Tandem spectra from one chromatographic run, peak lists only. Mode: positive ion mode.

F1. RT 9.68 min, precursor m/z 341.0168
{"ms2": [[267.2397,0.09],[281.2607,0.05],[285.1929,0.12],[299.3062,0.05],[313.2377,0.06],[322.2748,0.24],[323.2717,0.31],[324.9881,1.00],[326.0798,0.04],[327.0544,0.04]]}

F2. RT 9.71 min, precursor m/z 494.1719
{"ms2": [[240.1689,0.88],[409.2712,0.11],[423.2743,0.12],[438.3987,0.16],[445.1395,0.17],[459.4243,0.16],[466.4454,0.36],[474.1961,0.09],[476.4550,0.88],[477.3582,1.00]]}

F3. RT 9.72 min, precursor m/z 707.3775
{"ms2": [[567.2357,0.08],[571.2390,0.08],[581.2516,0.08],[583.2379,0.17],[605.3399,0.51],[619.3599,0.49],[639.2689,1.00],[651.2977,0.30],[688.6219,0.10],[689.4794,0.36]]}

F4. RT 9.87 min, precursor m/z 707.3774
{"ms2": [[566.7070,0.08],[567.3366,0.08],[581.3230,0.09],[583.2831,0.16],[605.3108,0.52],[619.3588,0.46],[639.2841,1.00],[651.3197,0.29],[688.6967,0.18],[689.4904,0.43]]}

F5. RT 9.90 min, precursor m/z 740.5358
{"ms2": [[161.0595,0.07],[203.0336,0.23],[204.0364,0.06],[221.0437,0.04],[327.0852,0.09],[328.0887,0.08],[347.1404,0.10],[403.2025,1.00],[459.2649,0.17],[722.5509,0.06]]}

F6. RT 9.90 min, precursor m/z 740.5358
{"ms2": [[403.1921,0.06],[459.2538,1.00],[599.2209,0.03],[672.4423,0.02],[704.6356,0.02],[721.6245,0.08],[722.5767,0.18],[723.5077,0.04]]}

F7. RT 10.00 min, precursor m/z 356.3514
{"ms2": [[235.0721,0.01],[281.2659,0.02],[299.9914,0.04],[301.0989,0.02],[320.2971,0.03],[324.3515,0.14],[337.3922,0.02],[338.2733,0.18],[339.1944,0.10],[356.3536,1.00]]}

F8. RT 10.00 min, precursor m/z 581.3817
{"ms2": [[135.1167,0.84],[289.1431,0.29],[307.1529,0.27],[359.1854,0.43],[377.1955,0.86],[389.1947,0.39],[495.3104,0.27],[513.3209,0.36],[563.3733,0.32],[581.3857,1.00]]}

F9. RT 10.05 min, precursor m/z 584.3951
{"ms2": [[448.2338,0.10],[460.2480,0.11],[481.3413,0.07],[498.3576,0.06],[499.3084,0.47],[515.3430,0.27],[516.3275,1.00],[565.4598,0.12],[566.4478,0.51],[567.3680,0.57]]}

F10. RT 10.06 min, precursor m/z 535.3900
{"ms2": [[176.9885,0.60],[177.9984,0.44],[178.9937,0.22],[343.2232,0.08],[411.3246,0.08],[467.2896,0.65],[479.3020,0.09],[499.5172,0.11],[516.5777,0.10],[517.4138,1.00]]}

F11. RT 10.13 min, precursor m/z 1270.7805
{"ms2": [[746.5272,0.16],[893.6131,0.20],[914.5759,0.06],[1040.7142,0.18],[1045.7479,0.69],[1139.0795,0.20],[1139.8365,1.00],[1234.9015,0.08],[1238.9166,0.18],[1252.8206,0.67]]}

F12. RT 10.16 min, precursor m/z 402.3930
{"ms2": [[290.1675,0.09],[304.1827,0.08],[334.1413,0.08],[347.1643,0.37],[366.3060,0.11],[367.3509,0.11],[370.3418,0.07],[384.2420,1.00],[385.2932,0.88],[386.0823,0.11]]}

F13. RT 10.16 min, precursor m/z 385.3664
{"ms2": [[243.1977,0.25],[259.1743,0.09],[261.1399,0.13],[315.2443,0.09],[317.2282,0.09],[324.3254,0.54],[329.1820,0.18],[353.3229,0.17],[367.2380,1.00],[368.3188,0.10]]}

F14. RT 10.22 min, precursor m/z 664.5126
{"ms2": [[245.1107,0.11],[533.4434,0.13],[550.4281,0.29],[551.4357,1.00],[596.4185,0.15],[607.4344,0.09],[608.3965,0.44],[645.7795,0.12],[646.5282,0.60],[647.5057,0.10]]}

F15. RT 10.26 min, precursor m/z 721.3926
{"ms2": [[581.3333,0.21],[585.3316,0.11],[597.3372,0.14],[619.3693,0.70],[637.4013,0.15],[653.3099,1.00],[665.3368,0.29],[685.5326,0.13],[702.5679,0.29],[703.5081,0.99]]}

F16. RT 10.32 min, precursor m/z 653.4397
{"ms2": [[293.1170,0.33],[483.3372,0.32],[513.2610,0.28],[529.3758,0.20],[551.4078,1.00],[565.4222,0.54],[569.2871,0.30],[585.4036,0.81],[597.2870,0.40],[635.5368,0.79]]}

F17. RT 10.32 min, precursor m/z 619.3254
{"ms2": [[329.1928,0.10],[343.1661,1.00],[409.2223,0.14],[493.3101,0.17],[495.3043,0.21],[549.3102,0.06],[551.3819,0.38],[563.2641,0.61],[600.6630,0.08],[601.4633,0.51]]}

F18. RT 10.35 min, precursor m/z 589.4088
{"ms2": [[144.9507,0.16],[176.9867,1.00],[251.0463,0.05],[385.1753,0.02],[409.3221,0.05],[515.4085,0.04],[570.4438,0.05],[571.4343,0.14]]}

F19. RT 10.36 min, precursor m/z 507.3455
{"ms2": [[249.0655,0.02],[315.1263,0.09],[371.2123,0.16],[383.2106,0.11],[437.3076,0.03],[439.2564,1.00],[451.2473,0.03],[471.3910,0.03],[489.4141,0.29],[490.8289,0.03]]}

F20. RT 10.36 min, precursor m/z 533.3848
{"ms2": [[144.9541,0.09],[176.9663,1.00],[409.2172,0.06],[464.7001,0.04],[465.3232,0.55],[477.3185,0.06],[497.3420,0.05],[514.5629,0.07],[515.3640,0.51],[533.3922,0.09]]}

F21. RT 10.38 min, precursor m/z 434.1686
{"ms2": [[236.9951,0.27],[385.0569,1.00],[415.3631,0.05],[416.4738,0.16],[417.1368,0.31]]}

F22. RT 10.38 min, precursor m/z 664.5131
{"ms2": [[245.1549,0.16],[533.5766,0.13],[550.4254,0.26],[551.4835,1.00],[596.5261,0.09],[607.6039,0.11],[608.4367,0.67],[628.6003,0.12],[646.4487,0.80],[647.4786,0.12]]}

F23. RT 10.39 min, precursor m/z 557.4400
{"ms2": [[391.3966,0.04],[409.4091,0.20],[427.4596,0.03],[465.4586,0.71],[483.4501,0.39],[501.3472,0.03],[521.4620,0.03],[539.4448,1.00],[540.4807,0.03]]}

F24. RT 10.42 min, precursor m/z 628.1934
{"ms2": [[223.0146,0.16],[355.0737,0.09],[371.0891,0.45],[445.0436,0.24],[583.4794,0.09],[592.5002,0.08],[593.3257,0.22],[609.5919,0.34],[610.4836,1.00],[611.3832,0.11]]}

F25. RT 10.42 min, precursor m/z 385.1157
{"ms2": [[147.0654,0.04],[149.0446,0.07],[163.0602,1.00],[181.0707,0.10],[237.0786,0.05],[281.0504,0.28],[297.0454,0.04],[299.0611,0.10],[385.1181,0.02]]}

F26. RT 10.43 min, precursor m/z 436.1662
{"ms2": [[119.8425,0.04],[133.1176,0.04],[163.0600,0.12],[164.0603,0.06],[165.0573,0.10],[214.7665,0.04],[237.0788,0.83],[238.0790,0.34],[239.0755,1.00],[264.7026,0.04]]}

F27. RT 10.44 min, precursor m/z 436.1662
{"ms2": [[237.0976,0.07],[238.0103,0.05],[239.0646,0.16],[386.1611,0.08],[387.1041,1.00],[387.7163,0.02],[417.1637,0.04],[418.4008,0.29],[419.1165,0.25]]}

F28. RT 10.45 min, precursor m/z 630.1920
{"ms2": [[371.1931,0.06],[373.1329,0.17],[446.8404,0.10],[572.7140,0.06],[585.3793,0.12],[594.8106,0.11],[595.5722,0.07],[611.5979,0.25],[612.4831,1.00],[613.4300,0.10]]}

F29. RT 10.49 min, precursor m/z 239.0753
{"ms2": [[95.1313,0.09],[135.0471,0.15],[153.1089,0.05],[167.0591,0.05],[183.2262,0.23],[193.1201,0.13],[197.1248,0.12],[203.1783,0.16],[211.1627,0.09],[221.0970,1.00]]}

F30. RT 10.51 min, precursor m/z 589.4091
{"ms2": [[144.9076,0.15],[176.9373,1.00],[251.0118,0.05],[515.4919,0.02],[531.3009,0.03],[553.5055,0.02],[570.5933,0.04],[571.4640,0.15]]}

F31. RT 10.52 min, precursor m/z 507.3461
{"ms2": [[249.0611,0.04],[315.1625,0.08],[371.2238,0.12],[383.2180,0.07],[437.3252,0.02],[439.2702,1.00],[451.2882,0.03],[471.3077,0.04],[488.5894,0.03],[489.3961,0.35]]}

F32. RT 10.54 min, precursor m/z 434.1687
{"ms2": [[237.0280,0.27],[385.0950,1.00],[415.4214,0.02],[417.1572,0.28]]}

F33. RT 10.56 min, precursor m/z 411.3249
{"ms2": [[135.1164,0.04],[173.0958,0.22],[175.1113,0.21],[191.1062,1.00],[213.1271,0.07],[215.1426,0.12],[231.1378,0.05],[323.2361,0.08],[393.3144,0.70],[411.3296,0.71]]}

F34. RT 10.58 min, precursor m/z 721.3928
{"ms2": [[581.3079,0.17],[597.2826,0.14],[619.4022,0.83],[635.4268,0.14],[637.3301,0.13],[653.3364,1.00],[665.4579,0.24],[685.5645,0.10],[702.7038,0.18],[703.5605,0.80]]}

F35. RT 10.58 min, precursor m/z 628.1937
{"ms2": [[371.1455,0.12],[554.1830,0.08],[583.4405,0.07],[591.5539,0.06],[592.5553,0.11],[593.4493,0.07],[595.5549,0.06],[609.5695,0.35],[610.5117,1.00],[611.5075,0.08]]}

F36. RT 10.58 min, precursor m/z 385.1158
{"ms2": [[149.0447,0.07],[163.0603,1.00],[181.0710,0.09],[281.0506,0.27],[299.0615,0.10],[311.1640,0.20],[325.2155,0.11],[329.1739,0.09],[339.2310,0.31],[367.2261,0.81]]}

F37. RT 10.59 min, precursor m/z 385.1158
{"ms2": [[162.9529,0.36],[280.9946,0.03],[300.2445,0.03],[311.1650,0.06],[325.0627,0.06],[329.0932,0.20],[339.2475,0.04],[349.2832,0.02],[367.1484,1.00],[368.1746,0.03]]}

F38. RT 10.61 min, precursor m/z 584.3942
{"ms2": [[393.2573,0.04],[411.2256,0.15],[461.4031,0.04],[479.3091,0.10],[499.2443,1.00],[516.3344,0.13],[528.3378,0.04],[565.5099,0.06],[566.4667,0.20],[567.3401,0.19]]}

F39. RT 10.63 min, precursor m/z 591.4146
{"ms2": [[145.0281,0.06],[146.0314,0.03],[177.0543,1.00],[178.0576,0.52],[179.0596,0.10],[591.4147,0.34]]}

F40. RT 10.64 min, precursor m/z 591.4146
{"ms2": [[144.9929,0.16],[145.9876,0.06],[177.0142,1.00],[178.0006,0.47],[178.9783,0.06],[251.0402,0.19],[252.0442,0.13],[396.3928,0.04],[516.4345,0.05],[572.4994,0.04]]}

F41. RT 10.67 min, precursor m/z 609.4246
{"ms2": [[485.3008,0.04],[541.3202,0.13],[549.4298,0.05],[551.4473,0.15],[553.3420,0.08],[573.5710,0.12],[581.3939,0.04],[590.8347,0.09],[591.4672,1.00],[592.4818,0.07]]}

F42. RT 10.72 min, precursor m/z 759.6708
{"ms2": [[646.5829,0.11],[660.6795,0.03],[665.6522,0.29],[683.6824,0.45],[691.4746,0.06],[701.6585,1.00],[723.6197,0.05],[740.8938,0.05],[741.6096,0.29],[742.6247,0.03]]}

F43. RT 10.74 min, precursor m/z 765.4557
{"ms2": [[176.9635,0.19],[311.0440,0.06],[353.0704,0.03],[589.4426,0.17],[641.3960,0.02],[691.4724,0.02],[729.5793,0.03],[746.6495,0.04],[747.5989,0.15],[765.4474,1.00]]}

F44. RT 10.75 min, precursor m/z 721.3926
{"ms2": [[581.4328,0.15],[585.2881,0.09],[597.3055,0.10],[619.3488,0.50],[637.3716,0.13],[653.2913,0.78],[665.3228,0.19],[685.5612,0.10],[702.5275,0.28],[703.4906,1.00]]}

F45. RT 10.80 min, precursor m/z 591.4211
{"ms2": [[145.0281,0.06],[146.0316,0.03],[177.0543,1.00],[178.0577,0.57],[179.0596,0.13],[195.0651,0.02],[591.4154,0.18]]}

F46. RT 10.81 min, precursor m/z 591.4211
{"ms2": [[144.9484,0.16],[145.9458,0.08],[176.9694,1.00],[177.9655,0.53],[178.9554,0.09],[250.9989,0.16],[252.0209,0.10],[411.3109,0.12],[573.4180,0.20],[574.4404,0.06]]}

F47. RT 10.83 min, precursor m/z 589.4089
{"ms2": [[144.9702,0.16],[176.9822,1.00],[251.0597,0.10],[395.3849,0.02],[515.4064,0.03],[570.4786,0.02],[571.4627,0.06]]}

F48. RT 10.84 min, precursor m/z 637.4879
{"ms2": [[213.0306,0.03],[217.0710,0.10],[330.1890,0.08],[421.3201,0.07],[520.4089,0.15],[538.3637,1.00],[539.0732,0.03],[569.4442,0.04],[609.4780,0.04],[619.4746,0.13]]}

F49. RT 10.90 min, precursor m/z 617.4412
{"ms2": [[144.9623,0.14],[176.9716,1.00],[251.0527,0.33],[423.3587,0.09],[493.3140,0.06],[531.3202,0.05],[549.4585,0.21],[581.5293,0.06],[599.4186,0.85],[600.5231,0.04]]}

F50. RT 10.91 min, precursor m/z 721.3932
{"ms2": [[581.2751,0.23],[597.3858,0.11],[619.3796,0.45],[637.4229,0.16],[652.7316,0.12],[653.4477,0.78],[665.3165,0.23],[685.5945,0.12],[702.7758,0.43],[703.5765,1.00]]}

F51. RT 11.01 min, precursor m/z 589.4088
{"ms2": [[144.9622,0.15],[176.9820,1.00],[251.0208,0.09],[475.4158,0.03],[515.3752,0.04],[533.3180,0.03],[553.4994,0.02],[570.4746,0.09],[571.4460,0.23],[572.4431,0.02]]}

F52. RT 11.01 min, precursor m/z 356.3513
{"ms2": [[235.0879,0.06],[296.2747,0.26],[300.1061,0.08],[301.1591,0.08],[310.3405,0.08],[312.2854,0.13],[314.2905,0.08],[324.3570,0.08],[338.2990,1.00],[339.2601,0.32]]}

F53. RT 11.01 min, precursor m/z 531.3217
{"ms2": [[245.1439,0.15],[419.2041,0.09],[457.4138,0.03],[463.3619,0.05],[475.2590,1.00],[512.4357,0.03],[513.4044,0.27]]}

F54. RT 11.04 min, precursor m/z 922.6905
{"ms2": [[854.6814,0.02],[876.8036,0.17],[877.8319,0.12],[878.8224,1.00],[879.8058,0.70],[880.7577,0.02],[886.8083,0.02],[887.7510,0.02],[904.6586,0.25],[905.7311,0.09]]}

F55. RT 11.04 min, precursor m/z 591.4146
{"ms2": [[95.0848,0.04],[109.1006,0.04],[145.0281,0.08],[146.0314,0.05],[151.0387,0.04],[177.0541,1.00],[178.0575,0.52],[179.0594,0.12],[191.1790,0.04],[591.4173,0.08]]}

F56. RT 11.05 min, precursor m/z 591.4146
{"ms2": [[145.0230,0.03],[176.9574,0.16],[177.9500,0.07],[381.2370,0.03],[411.4451,0.03],[533.3237,1.00],[555.4716,0.02],[572.4756,0.09],[573.4406,0.27],[574.4147,0.05]]}

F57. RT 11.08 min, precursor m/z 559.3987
{"ms2": [[119.0079,0.03],[146.9899,1.00],[221.0216,0.09],[395.3347,0.06],[413.3192,0.02],[491.3021,0.07],[503.2721,0.05],[523.4517,0.03],[540.5455,0.08],[541.4465,0.26]]}

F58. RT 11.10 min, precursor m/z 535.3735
{"ms2": [[210.1962,0.10],[277.1429,0.13],[285.1478,0.08],[326.3410,0.07],[341.2100,0.15],[342.1776,0.07],[343.1895,1.00],[382.3783,0.15],[411.2520,0.25],[467.3116,0.08]]}

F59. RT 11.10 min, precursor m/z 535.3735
{"ms2": [[341.2461,0.11],[343.2074,0.15],[382.4122,0.10],[399.2879,0.16],[411.2560,0.15],[465.3935,0.07],[466.5292,0.18],[467.3373,1.00],[516.4342,0.04],[517.4128,0.12]]}

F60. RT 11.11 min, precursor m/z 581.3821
{"ms2": [[135.1167,0.47],[289.1429,0.41],[291.1584,1.00],[305.1379,0.44],[355.1900,0.44],[359.1857,0.56],[371.1852,0.43],[373.2004,0.70],[389.1949,0.91],[581.3864,0.67]]}

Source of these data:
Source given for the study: soil microbial community
Instrument: LTQ Orbitrap Velos Pro
Sample: material: arid grassland soil; treatment: rewetting with water to 19% gravimetric water; method: LC-MS/MS positive mode, reversed-phase lipidomics; time: 180 min after wet-up
Dataset: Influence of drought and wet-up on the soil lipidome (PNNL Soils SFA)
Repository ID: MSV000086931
